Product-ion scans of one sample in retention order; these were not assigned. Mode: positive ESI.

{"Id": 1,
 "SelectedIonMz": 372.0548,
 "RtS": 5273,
 "MZ": [315.0102,314.0024,297.9862,283.2634,228.9009,104.9919],
 "intensity": [32,12,2,3,100,8]}

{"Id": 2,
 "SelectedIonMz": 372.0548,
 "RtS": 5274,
 "MZ": [355.2811,354.3405,353.3640,314.9811,313.9425,312.3306,290.9201,289.9533,286.9674,283.1884],
 "intensity": [7,7,3,10,100,5,9,8,11,6]}

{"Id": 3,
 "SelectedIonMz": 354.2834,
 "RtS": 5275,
 "MZ": [337.2436,336.2003,318.2905,296.1964,295.1138,294.2431,266.9211,266.1561,175.0043,102.9862],
 "intensity": [31,20,3,3,3,7,3,3,58,100]}

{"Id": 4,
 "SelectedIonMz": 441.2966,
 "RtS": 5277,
 "MZ": [424.3858,423.3337,385.3950,383.1929,382.1854,381.2098,359.2156,357.1849,315.2798,309.2785],
 "intensity": [30,100,25,45,23,74,21,23,37,25]}

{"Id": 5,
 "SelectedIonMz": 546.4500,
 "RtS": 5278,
 "MZ": [529.4171,528.4110,510.5887,489.3165,488.1576,487.2860,486.4064,465.1819,461.2209,447.2928],
 "intensity": [100,46,9,12,9,14,13,8,13,24]}

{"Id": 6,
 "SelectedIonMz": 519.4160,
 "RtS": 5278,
 "MZ": [501.4751,459.4372,351.8684,281.2479,275.9604,247.9230,231.8626,207.9560,195.0988,156.8699],
 "intensity": [68,51,66,57,66,56,52,71,100,49]}

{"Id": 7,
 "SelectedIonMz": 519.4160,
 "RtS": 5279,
 "MZ": [519.4148,502.4306,501.5002,461.2296,460.3207,459.2602,445.3790,437.1899,435.0901,434.1473],
 "intensity": [100,13,47,15,12,19,9,7,8,7]}

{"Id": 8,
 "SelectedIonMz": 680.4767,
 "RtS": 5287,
 "MZ": [663.4457,662.5065,636.4501,624.4944,622.5697,621.6321,620.4737,619.5323,598.5734,595.1757],
 "intensity": [57,100,12,38,27,26,25,11,16,52]}

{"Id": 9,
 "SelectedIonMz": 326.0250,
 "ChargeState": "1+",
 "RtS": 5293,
 "MZ": [267.9930,267.0108,266.9862,266.0048,249.9734,233.0355,224.9782,223.9941,163.0336,98.9837],
 "intensity": [7,18,100,12,13,4,51,30,4,11]}

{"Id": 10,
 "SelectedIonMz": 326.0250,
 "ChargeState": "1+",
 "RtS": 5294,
 "MZ": [309.1632,285.1844,269.0466,268.0105,267.0472,266.3101,250.8952,244.9929,196.9984,183.0571],
 "intensity": [22,9,8,6,100,8,40,14,11,9]}

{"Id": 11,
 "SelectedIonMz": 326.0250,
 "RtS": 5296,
 "MZ": [266.9886,266.0052,265.0041,224.9783,223.9777,222.9932],
 "intensity": [100,43,3,19,4,2]}

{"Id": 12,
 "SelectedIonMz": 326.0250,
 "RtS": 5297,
 "MZ": [309.2080,308.2293,307.3672,268.2394,267.0241,266.0184,251.2227,244.1006,241.1270,193.1018],
 "intensity": [22,53,27,8,30,100,5,6,9,6]}

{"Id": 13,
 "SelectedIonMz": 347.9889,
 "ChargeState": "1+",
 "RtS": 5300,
 "MZ": [340.2809,332.1870,331.2085,330.2439,313.2348,303.2901,291.1865,289.2401,267.0485,247.0607],
 "intensity": [12,18,100,19,12,14,17,26,46,12]}

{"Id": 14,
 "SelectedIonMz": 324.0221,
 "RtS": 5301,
 "MZ": [264.9865,264.0026,238.9995,222.9761],
 "intensity": [100,42,7,17]}

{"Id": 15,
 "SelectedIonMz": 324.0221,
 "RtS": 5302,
 "MZ": [307.1114,306.2464,305.1829,282.1407,266.0835,264.9519,264.0043,263.1781,238.9900,235.1591],
 "intensity": [24,100,61,11,24,61,75,14,16,13]}

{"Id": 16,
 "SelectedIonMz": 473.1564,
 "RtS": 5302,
 "MZ": [417.2177,387.9028,361.1548,296.9419,237.0824,195.0357,153.8285,116.9672,104.9920,103.0749],
 "intensity": [100,5,37,9,55,85,4,12,12,9]}

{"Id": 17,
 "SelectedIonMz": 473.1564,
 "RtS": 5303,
 "MZ": [456.2821,455.3166,454.3898,417.2416,415.2449,413.2001,391.0843,387.9593,237.0347,195.0594],
 "intensity": [9,24,7,80,9,20,10,7,100,7]}

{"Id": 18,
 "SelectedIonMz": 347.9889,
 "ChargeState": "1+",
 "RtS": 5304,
 "MZ": [331.2287,330.1774,329.3163,312.1813,306.2032,304.2782,290.1782,288.1271,263.1388,165.1994],
 "intensity": [35,100,34,22,47,31,48,84,41,21]}

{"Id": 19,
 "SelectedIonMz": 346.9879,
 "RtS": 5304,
 "MZ": [344.7988,328.9731,325.0124,319.2995,317.6550,298.2088,286.9792,259.1640,184.9851,104.9919],
 "intensity": [16,16,22,19,17,15,46,21,28,100]}

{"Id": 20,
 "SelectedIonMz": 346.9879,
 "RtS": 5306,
 "MZ": [329.3072,328.3176,305.1819,301.3610,289.1533,287.0928,285.3452,265.1640,262.1783,259.1818],
 "intensity": [100,30,19,17,46,38,15,14,16,16]}

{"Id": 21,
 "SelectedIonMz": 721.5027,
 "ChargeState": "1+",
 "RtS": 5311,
 "MZ": [721.4924,664.5505,520.4222,458.7810,400.9991,375.6550,366.8159,185.0760,184.0730,134.9849],
 "intensity": [13,6,6,6,10,7,6,10,100,6]}

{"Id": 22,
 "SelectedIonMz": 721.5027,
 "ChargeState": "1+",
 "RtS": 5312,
 "MZ": [704.5060,703.6732,702.7888,685.5511,663.4137,661.7108,661.0473,639.0020,636.1661,184.0210],
 "intensity": [51,100,25,22,42,56,34,31,44,48]}

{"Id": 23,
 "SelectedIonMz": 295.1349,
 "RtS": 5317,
 "MZ": [278.2237,277.2055,249.2229,237.1348,235.2538,221.2372,217.1508,207.1998,179.1108,177.1358],
 "intensity": [11,100,8,29,21,10,7,9,19,7]}

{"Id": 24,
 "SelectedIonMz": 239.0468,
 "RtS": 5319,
 "MZ": [197.0403,196.0391,195.0357,182.1536,180.9945,179.0266,162.0000,138.0001,117.9710,116.9676],
 "intensity": [46,100,45,14,26,33,19,44,38,82]}

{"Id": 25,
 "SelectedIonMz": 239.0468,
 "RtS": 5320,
 "MZ": [222.2416,221.1585,220.1743,197.0137,196.0109,194.9954,182.1863,181.0626,178.9640,133.0984],
 "intensity": [10,43,6,53,100,41,10,7,90,7]}

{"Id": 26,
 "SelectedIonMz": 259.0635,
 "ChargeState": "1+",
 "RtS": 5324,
 "MZ": [242.2180,241.1534,240.2104,217.0952,201.2033,199.1786,189.1660,177.0610,163.1224,157.0159],
 "intensity": [25,42,18,100,13,11,12,17,9,33]}

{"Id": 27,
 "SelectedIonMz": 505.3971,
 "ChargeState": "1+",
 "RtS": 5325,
 "MZ": [496.7986,488.4124,487.3767,469.2862,447.3329,446.3839,445.4480,444.7012,423.0093,417.4243],
 "intensity": [35,33,100,14,15,12,27,11,22,11]}

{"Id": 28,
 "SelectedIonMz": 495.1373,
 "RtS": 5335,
 "MZ": [439.2021,383.1390,259.0641],
 "intensity": [35,9,100]}

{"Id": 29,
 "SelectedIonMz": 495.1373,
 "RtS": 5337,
 "MZ": [478.4499,477.3741,476.5296,439.1978,437.3079,436.3367,435.3021,413.2590,383.1659,259.0156],
 "intensity": [3,13,7,72,3,3,12,8,5,100]}

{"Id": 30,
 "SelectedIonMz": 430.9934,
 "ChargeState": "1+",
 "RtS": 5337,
 "MZ": [343.0118,316.9232,312.2972,311.2937,274.2527,210.9497,208.9518,104.9918,98.9837,93.0695],
 "intensity": [5,4,21,97,3,4,5,33,100,3]}

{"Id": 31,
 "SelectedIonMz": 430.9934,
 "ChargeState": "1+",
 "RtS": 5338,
 "MZ": [413.3274,373.1885,370.9507,349.0175,320.9296,318.9471,312.2711,311.3437,237.0380,104.9626],
 "intensity": [62,21,34,40,76,44,27,100,16,19]}

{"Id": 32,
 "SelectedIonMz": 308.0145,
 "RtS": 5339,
 "MZ": [291.2797,290.1863,289.2673,266.9523,266.0740,250.1511,249.0809,248.1469,178.0866,163.0065],
 "intensity": [28,100,32,75,14,26,22,32,24,13]}

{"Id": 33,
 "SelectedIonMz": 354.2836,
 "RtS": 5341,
 "MZ": [337.2890,336.2764,318.3618,308.3008,296.2584,294.1535,272.1490,269.0408,175.0277,103.0083],
 "intensity": [34,22,4,3,4,7,3,3,53,100]}

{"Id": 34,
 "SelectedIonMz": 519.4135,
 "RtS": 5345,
 "MZ": [502.3873,501.4499,483.4884,461.4069,459.4653,437.2016,435.0983,434.1426,431.4729,387.3434],
 "intensity": [35,100,11,23,40,18,18,15,13,10]}

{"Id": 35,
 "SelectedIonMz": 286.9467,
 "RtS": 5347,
 "MZ": [205.0429,177.0669,104.9918],
 "intensity": [4,11,100]}

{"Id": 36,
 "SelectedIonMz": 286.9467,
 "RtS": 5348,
 "MZ": [270.1895,269.1895,268.2821,245.2617,229.0846,227.0844,226.2416,205.0189,177.0650,104.9452],
 "intensity": [13,43,14,9,18,11,7,13,7,100]}

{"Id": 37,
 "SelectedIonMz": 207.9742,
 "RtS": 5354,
 "MZ": [190.9857,190.1713,180.1634,179.0385,166.9761,166.0510,165.0725,148.9991,138.0768,125.0169],
 "intensity": [100,44,24,29,19,19,23,20,19,16]}

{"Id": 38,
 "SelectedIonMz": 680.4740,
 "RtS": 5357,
 "MZ": [663.5382,662.5488,624.4757,623.3536,622.3840,621.3014,620.4466,606.6008,596.2485,595.2698],
 "intensity": [65,100,37,19,27,18,65,18,17,43]}

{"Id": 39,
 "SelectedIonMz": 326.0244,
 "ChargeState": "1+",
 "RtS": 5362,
 "MZ": [267.9917,267.0104,266.9859,266.0049,249.9736,233.0356,224.9783,223.9941,163.0334,98.9837],
 "intensity": [7,20,100,10,13,5,53,25,4,13]}

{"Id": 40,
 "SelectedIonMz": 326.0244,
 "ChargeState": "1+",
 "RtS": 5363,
 "MZ": [310.2162,309.1919,308.3550,266.9914,266.2295,250.9632,244.9981,197.0191,136.9875,133.0522],
 "intensity": [9,30,9,100,10,40,15,11,7,7]}

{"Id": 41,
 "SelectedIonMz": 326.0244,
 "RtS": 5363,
 "MZ": [266.9885,266.0052,265.0041,224.9783,223.9778,222.9930],
 "intensity": [100,39,2,41,8,4]}

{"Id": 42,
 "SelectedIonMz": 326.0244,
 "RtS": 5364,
 "MZ": [309.2579,308.2306,307.2583,284.2707,269.1921,268.1332,267.0175,266.0365,265.0795,263.3253],
 "intensity": [17,34,29,7,6,5,27,100,12,6]}

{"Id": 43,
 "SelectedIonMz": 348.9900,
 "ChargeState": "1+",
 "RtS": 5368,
 "MZ": [340.3368,332.1489,331.2841,307.2565,305.2451,303.3371,291.0758,289.2031,277.2774,267.1090],
 "intensity": [10,13,100,13,15,9,18,31,11,26]}

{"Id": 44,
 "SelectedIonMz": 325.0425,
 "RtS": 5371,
 "MZ": [308.2408,307.2049,306.1228,289.1673,283.0998,267.0928,265.9818,264.9789,243.0517,237.1198],
 "intensity": [8,75,27,18,10,26,30,100,13,9]}

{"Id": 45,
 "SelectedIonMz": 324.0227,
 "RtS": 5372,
 "MZ": [307.0966,306.2095,305.2293,282.0822,277.1861,267.1227,265.0222,264.0321,239.0388,179.0244],
 "intensity": [29,100,51,13,16,16,58,88,22,22]}

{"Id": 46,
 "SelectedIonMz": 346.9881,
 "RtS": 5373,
 "MZ": [330.1742,329.3440,311.2001,303.3083,291.2235,289.1203,287.0024,265.0514,187.0306,162.9985],
 "intensity": [24,100,20,19,19,42,64,20,36,24]}

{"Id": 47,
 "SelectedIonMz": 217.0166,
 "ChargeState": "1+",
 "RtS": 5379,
 "MZ": [199.2006,176.0898,175.1096,173.1023,157.9838,157.1473,155.0285,129.0676,114.1058,111.0742],
 "intensity": [32,6,18,36,7,100,30,6,6,6]}

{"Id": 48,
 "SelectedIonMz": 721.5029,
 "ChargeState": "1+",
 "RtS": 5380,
 "MZ": [607.2940,589.9873,469.1592,452.4344,346.1369,316.9030,305.7992,185.0766,184.0729,119.9654],
 "intensity": [5,5,7,5,6,12,5,13,100,4]}

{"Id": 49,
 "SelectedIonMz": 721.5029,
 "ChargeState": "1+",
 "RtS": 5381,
 "MZ": [704.6540,703.6873,702.7957,685.6230,663.4667,661.3734,639.3546,637.1366,636.3467,183.9963],
 "intensity": [38,100,30,31,62,88,38,22,23,43]}

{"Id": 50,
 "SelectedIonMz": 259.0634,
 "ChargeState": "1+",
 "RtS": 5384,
 "MZ": [242.0518,241.1329,217.0779,216.1628,200.9635,199.1275,198.0079,177.0226,174.0472,157.0054],
 "intensity": [17,64,100,18,12,19,17,30,16,27]}

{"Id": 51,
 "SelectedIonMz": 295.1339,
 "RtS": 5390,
 "MZ": [278.1534,277.2332,267.0967,259.2573,249.1516,237.0444,235.0472,207.0122,179.0463,123.0611],
 "intensity": [15,100,9,8,10,38,18,12,16,9]}

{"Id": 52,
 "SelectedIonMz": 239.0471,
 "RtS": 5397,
 "MZ": [197.0403,196.0391,195.0357,182.1537,180.9946,179.0266,161.9999,138.0002,117.9709,116.9676],
 "intensity": [49,100,43,14,24,36,20,49,38,86]}

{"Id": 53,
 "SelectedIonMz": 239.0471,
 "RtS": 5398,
 "MZ": [222.1326,221.1519,203.1666,196.9919,195.9905,195.0170,193.1667,182.1242,181.0996,178.9813],
 "intensity": [12,52,7,70,100,42,7,13,9,98]}

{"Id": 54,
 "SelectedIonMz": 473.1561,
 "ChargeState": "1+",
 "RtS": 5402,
 "MZ": [417.2176,361.1558,305.0905,296.9432,265.7157,237.0825,195.0357,116.9680,104.9919,103.0750],
 "intensity": [92,60,10,13,5,33,100,15,13,14]}

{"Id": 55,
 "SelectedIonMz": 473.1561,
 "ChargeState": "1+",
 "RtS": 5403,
 "MZ": [456.2187,455.3451,437.4372,417.2065,415.1462,413.2076,390.9868,385.4048,236.9991,194.9404],
 "intensity": [9,30,6,96,16,22,11,6,100,11]}

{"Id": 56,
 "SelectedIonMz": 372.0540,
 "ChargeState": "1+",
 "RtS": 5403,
 "MZ": [315.0103,314.0027,297.9833,283.2614,228.9008,138.9926,104.9919],
 "intensity": [31,5,2,3,100,2,6]}

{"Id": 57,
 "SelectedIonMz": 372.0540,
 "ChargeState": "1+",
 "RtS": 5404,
 "MZ": [355.2356,354.2813,353.3708,315.0144,313.9878,312.2086,291.0337,290.0055,287.0306,283.2653],
 "intensity": [9,11,5,11,100,5,8,9,8,5]}

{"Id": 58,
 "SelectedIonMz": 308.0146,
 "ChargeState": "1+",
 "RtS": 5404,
 "MZ": [290.1740,266.9888,229.1282,224.9784,223.9764,219.1360,207.9628,179.0349,178.0274,109.0994],
 "intensity": [25,100,2,43,3,2,3,2,6,2]}

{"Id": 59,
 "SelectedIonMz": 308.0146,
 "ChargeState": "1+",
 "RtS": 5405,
 "MZ": [291.2083,290.2666,289.2393,266.8141,250.1174,249.2292,247.9346,193.1396,180.0938,178.0116],
 "intensity": [54,100,29,79,10,10,36,9,10,22]}

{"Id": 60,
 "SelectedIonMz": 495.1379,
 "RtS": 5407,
 "MZ": [439.2021,383.1398,259.0641],
 "intensity": [35,9,100]}

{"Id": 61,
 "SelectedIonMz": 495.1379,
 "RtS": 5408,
 "MZ": [477.4612,476.4937,439.2980,437.3939,435.3517,434.5202,413.2740,410.1039,383.2340,259.0794],
 "intensity": [19,5,75,4,10,3,5,3,3,100]}

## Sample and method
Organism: Homo sapiens
MS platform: LTQ Orbitrap Velos
Preparation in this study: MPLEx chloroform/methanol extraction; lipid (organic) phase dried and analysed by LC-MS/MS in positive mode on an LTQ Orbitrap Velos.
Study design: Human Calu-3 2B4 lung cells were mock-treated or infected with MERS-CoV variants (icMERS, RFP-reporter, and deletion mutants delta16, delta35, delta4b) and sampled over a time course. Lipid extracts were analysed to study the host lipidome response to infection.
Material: Calu-3 2B4 cells
Time: 3 hours
Treatment: MERS-CoV delta35 mutant infection
Method: lipidomics, positive mode
Title: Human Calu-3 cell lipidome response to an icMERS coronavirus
